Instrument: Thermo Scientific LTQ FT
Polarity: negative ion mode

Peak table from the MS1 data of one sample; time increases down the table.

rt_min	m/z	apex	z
4.79	614.902	1.9e5	-
4.79	844.864	6.7e4	1
4.81	615.903	1.5e5	-
4.81	729.884	1.1e5	-
4.81	728.883	1.0e5	-
4.81	588.904	6.4e4	1
4.81	587.908	5.9e4	-
4.81	843.865	5.2e4	2
4.83	272.959	6.5e5	1
4.83	501.922	2.7e5	1
4.83	502.918	2.5e5	1
4.83	616.900	1.5e5	1
4.83	730.882	1.4e5	1
4.83	472.926	4.9e4	-
4.85	500.921	4.8e5	-
4.85	386.940	4.0e5	1
4.85	516.898	1.1e5	1
4.85	586.907	8.6e4	-
4.85	402.918	7.5e4	1
4.85	630.880	5.4e4	-
4.85	744.860	4.6e4	-
4.87	288.937	5.0e4	-
5.17	399.047	1.7e5	1
5.17	413.026	4.7e4	-
5.22	587.031	9.3e4	-
5.25	565.048	9.5e5	1
5.25	603.005	2.9e5	1
5.25	686.967	1.8e5	-
5.25	670.993	8.8e4	-
5.30	738.929	5.4e4	-
5.33	264.883	7.9e4	-
5.33	644.642	5.9e4	-
5.33	348.845	4.5e4	-
5.35	554.724	8.1e4	-
5.35	638.686	7.9e4	-
5.35	722.647	7.5e4	-
5.35	386.800	5.8e4	-
5.35	470.762	5.4e4	-
5.35	622.711	4.8e4	-
5.35	724.645	4.6e4	-
5.38	333.059	1.6e5	-
5.38	584.944	4.6e4	-
5.38	668.907	4.5e4	-
5.43	259.023	2.3e5	-
5.43	594.869	1.3e5	-
5.43	678.831	1.1e5	-
5.43	884.710	1.1e5	-
5.43	510.907	1.1e5	-
5.43	716.786	1.0e5	-
5.43	800.748	1.0e5	1
5.43	426.946	9.4e4	-
5.43	700.716	9.4e4	-
5.43	616.755	8.2e4	-
5.43	342.984	6.9e4	-
5.43	886.708	6.0e4	-
5.43	632.825	6.0e4	-
5.43	762.792	5.9e4	-
5.43	968.672	5.8e4	-
5.43	868.640	5.3e4	-
5.43	718.785	4.7e4	-
5.43	702.715	4.7e4	-
5.43	364.870	4.5e4	-
5.45	632.729	2.6e5	1
5.45	716.690	2.6e5	1
5.45	548.767	2.2e5	-
5.45	380.844	2.1e5	-
5.45	296.882	2.1e5	-
5.45	464.806	1.9e5	-
5.45	800.652	1.9e5	-
5.45	884.614	1.4e5	-
5.45	802.650	1.2e5	-
5.45	212.921	1.1e5	-
5.45	886.612	1.0e5	-
5.45	550.765	9.2e4	-
5.45	968.577	8.3e4	-
5.45	784.678	7.0e4	-
5.45	532.793	6.8e4	-
5.45	382.842	6.7e4	-
5.45	466.804	6.4e4	-
5.45	970.574	5.7e4	-
5.45	448.831	5.1e4	-
5.45	786.676	4.7e4	-
5.47	806.617	1.1e5	-
5.47	890.579	6.1e4	-
5.47	974.542	4.9e4	-
5.50	516.777	1.3e5	-
5.50	432.816	1.2e5	-
5.50	600.739	1.2e5	-
5.50	684.700	1.2e5	-
5.50	858.590	7.7e4	-
5.50	591.179	6.6e4	-
5.53	652.710	2.0e5	-
5.53	568.749	1.8e5	-
5.53	484.787	1.7e5	-
5.53	400.826	1.7e5	-
5.53	348.854	1.3e5	-
5.53	736.672	1.3e5	-
5.53	264.892	1.0e5	-
5.53	622.719	1.0e5	-
5.53	724.661	1.0e5	-
5.53	706.681	9.1e4	-
5.53	790.643	8.9e4	-
5.53	180.931	8.6e4	-
5.53	654.709	7.3e4	-
5.53	310.898	6.8e4	-
5.53	774.628	6.5e4	-
5.53	194.947	6.1e4	-
5.53	860.591	5.9e4	-
5.53	368.836	5.7e4	-
5.53	738.671	5.6e4	-
5.53	874.605	4.6e4	-
5.68	253.056	1.8e5	-
5.68	386.094	6.0e4	-
5.70	230.007	6.2e4	-
5.73	312.094	1.6e5	-
5.73	351.033	7.0e4	-
5.75	326.109	9.0e4	-
5.75	433.120	6.5e4	-
5.75	244.023	6.3e4	-
5.75	635.040	5.5e4	-
5.77	537.063	3.4e5	1
5.77	195.051	8.3e4	-
5.77	633.129	8.1e4	-
5.77	693.150	6.1e4	-
5.77	601.139	4.9e4	-
5.79	879.180	2.9e5	1
5.79	488.162	2.0e5	1
5.79	595.173	1.9e5	1
5.79	474.146	1.3e5	1
5.79	830.278	1.1e5	1
5.79	537.167	5.1e4	-
5.79	816.264	4.9e4	-
5.79	937.290	4.5e4	-
5.79	375.115	4.5e4	-
5.81	781.202	3.0e6	1
5.81	439.086	1.9e6	1
5.81	377.086	1.4e6	1
5.81	719.202	1.1e6	1
5.81	1123.320	7.0e5	1
5.81	649.160	3.7e5	1
5.81	535.152	3.1e5	1
5.81	557.149	2.8e5	1
5.81	587.160	2.1e5	1
5.81	387.114	2.0e5	-
5.81	877.269	1.5e5	1
5.81	341.109	1.2e5	-
5.81	961.266	7.0e4	-
5.81	729.231	6.9e4	-
5.81	799.213	6.4e4	1
5.81	405.125	4.9e4	-
5.81	991.279	4.7e4	1
5.83	619.149	5.0e5	1
5.83	609.189	1.5e5	1
5.83	1061.320	1.4e5	1
5.87	215.033	1.3e6	1
5.87	395.096	7.7e5	1
5.87	245.043	2.5e5	1
5.87	425.107	1.6e5	-
5.87	664.162	9.7e4	-
5.90	277.033	7.2e5	1
5.90	457.096	4.2e5	1
5.90	307.044	2.4e5	-
5.90	487.107	2.0e5	1
5.90	267.072	1.6e5	-
5.90	447.136	1.2e5	-
5.90	193.035	9.7e4	-
5.90	917.136	8.5e4	1
5.90	533.103	5.7e4	-
5.90	1007.258	5.6e4	1
5.90	403.109	5.4e4	-
5.90	477.146	5.2e4	-
5.90	517.118	4.8e4	-
5.92	688.172	5.4e5	1
5.92	526.119	2.9e5	1
5.92	346.056	2.7e5	1
5.92	225.062	2.4e5	1
5.92	665.145	2.4e5	1
5.92	323.029	2.3e5	-
5.92	373.099	1.5e5	-
5.92	786.149	1.3e5	1
5.92	1030.289	1.3e5	1
5.92	556.130	1.1e5	-
5.92	444.033	7.9e4	-
5.92	179.056	6.1e4	-
5.92	575.019	5.6e4	-
5.94	503.092	1.7e5	1
5.94	375.010	9.0e4	-
5.94	637.160	5.6e4	-
5.96	223.046	1.2e5	-
5.98	421.006	5.4e4	-
6.00	672.997	4.7e4	-
6.00	593.030	4.5e4	-
6.02	660.177	5.2e4	-
6.04	643.173	1.5e5	1
6.04	741.151	8.2e4	-
6.04	256.059	5.1e4	-
6.06	371.120	4.7e5	1
6.06	191.056	3.8e5	1
6.06	289.033	1.5e5	-
6.06	533.173	9.0e4	1
